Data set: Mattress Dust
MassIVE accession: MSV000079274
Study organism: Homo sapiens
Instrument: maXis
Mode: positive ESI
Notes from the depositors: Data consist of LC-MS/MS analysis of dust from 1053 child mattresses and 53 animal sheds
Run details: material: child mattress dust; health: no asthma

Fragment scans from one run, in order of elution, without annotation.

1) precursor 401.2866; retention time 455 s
m/e | RA
401.2852 | 100
298.2948 | 2
297.2950 | 10
296.2942 | 29

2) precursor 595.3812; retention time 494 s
m/e | RA
595.3796 | 100
509.2724 | 4

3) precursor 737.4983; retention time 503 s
m/e | RA
737.4976 | 100

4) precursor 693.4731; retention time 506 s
m/e | RA
693.4731 | 100

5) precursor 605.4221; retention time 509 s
m/e | RA
605.4223 | 100

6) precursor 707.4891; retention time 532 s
m/e | RA
707.4893 | 100

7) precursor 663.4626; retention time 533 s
m/e | RA
663.4623 | 100
661.4123 | 3

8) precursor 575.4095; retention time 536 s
m/e | RA
575.4102 | 100

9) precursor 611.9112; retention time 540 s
m/e | RA
465.2573 | 28
377.2065 | 35
283.2659 | 62
221.1331 | 36
177.1113 | 32
166.0861 | 25
144.0769 | 51
133.0867 | 100

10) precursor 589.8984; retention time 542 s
m/e | RA
569.3260 | 34
377.2122 | 53
367.1851 | 47
333.1891 | 100
221.1284 | 33
177.1104 | 68
166.0905 | 50
144.0744 | 39
133.0850 | 58

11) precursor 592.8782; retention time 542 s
m/e | RA
592.8800 | 100
166.0921 | 9
144.0748 | 12
133.0885 | 8

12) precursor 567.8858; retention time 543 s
m/e | RA
421.2303 | 36
419.2220 | 34
377.2148 | 46
333.1872 | 47
289.1613 | 42
221.1335 | 53
188.1026 | 43
177.1127 | 100
166.0906 | 52
144.0772 | 84
133.0879 | 93
